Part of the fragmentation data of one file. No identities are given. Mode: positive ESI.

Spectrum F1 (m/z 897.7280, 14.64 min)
<pre>
882.3677|10000
397.9156|9058
292.2569|8979
272.8327|8506
392.3185|8501
327.1095|8452
453.7857|8057
480.4095|7925
375.2583|7563
70.9125|7271
72.9360|7056
</pre>

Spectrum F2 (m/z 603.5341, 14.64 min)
<pre>
603.5308|10000
91.2917|7910
162.5132|7568
91.2965|7441
145.2977|7432
221.4723|7271
127.4204|7061
213.0698|7002
193.7413|6812
169.6248|6772
</pre>

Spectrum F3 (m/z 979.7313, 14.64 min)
<pre>
881.7527|10000
852.9745|1293
164.0945|1182
219.0203|1078
105.0435|1053
</pre>

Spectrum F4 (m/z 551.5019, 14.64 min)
<pre>
551.5004|10000
452.8792|3093
165.9886|2764
75.8880|2319
</pre>

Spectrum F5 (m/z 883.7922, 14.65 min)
<pre>
626.5163|10000
590.1423|3752
874.6684|3715
85.1007|3619
546.6061|3168
546.1957|2936
198.0971|2821
</pre>

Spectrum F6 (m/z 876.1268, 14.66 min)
<pre>
577.5170|10000
603.5326|4404
265.2523|682
95.0855|471
109.1009|327
</pre>

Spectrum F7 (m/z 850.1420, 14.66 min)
<pre>
577.5171|10000
551.5018|5947
239.2359|626
95.0852|530
549.4857|456
265.2507|362
</pre>

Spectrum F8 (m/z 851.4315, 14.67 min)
<pre>
578.5204|10000
552.5048|5278
577.5173|4517
551.5013|3022
239.2356|681
95.0851|496
550.4892|433
109.1007|394
83.0854|363
81.0697|317
606.5507|313
71.0854|303
</pre>

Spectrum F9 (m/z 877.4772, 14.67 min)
<pre>
578.5204|10000
604.5363|5234
577.5172|5005
603.5325|1913
265.2514|701
95.0852|523
81.0696|393
83.0852|383
109.1008|305
</pre>

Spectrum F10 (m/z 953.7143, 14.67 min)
<pre>
855.7366|10000
667.0037|1172
490.7303|1141
149.1729|1022
</pre>

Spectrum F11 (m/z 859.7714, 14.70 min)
<pre>
421.7215|10000
583.9601|9355
260.9301|9175
225.0791|8311
95.0429|7583
92.0466|7432
</pre>

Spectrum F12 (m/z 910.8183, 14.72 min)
<pre>
563.5317|10000
71.0853|9062
85.1009|7544
264.7292|4341
292.8226|4082
502.9077|4045
400.7570|3813
512.2699|3657
141.8683|3167
</pre>

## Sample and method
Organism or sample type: Homo sapiens
Acquired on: Thermo Q Exactive Orbitrap
Preparation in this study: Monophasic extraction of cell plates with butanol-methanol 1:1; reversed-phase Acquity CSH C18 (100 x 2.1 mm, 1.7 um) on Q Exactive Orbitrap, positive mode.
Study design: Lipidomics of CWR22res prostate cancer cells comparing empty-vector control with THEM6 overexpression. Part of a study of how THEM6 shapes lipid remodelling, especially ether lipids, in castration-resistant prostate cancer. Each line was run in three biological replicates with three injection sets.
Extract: butanol-methanol 1:1
Genotype: empty vector control
Material: prostate cancer cells
Strain: CWR22res
Title: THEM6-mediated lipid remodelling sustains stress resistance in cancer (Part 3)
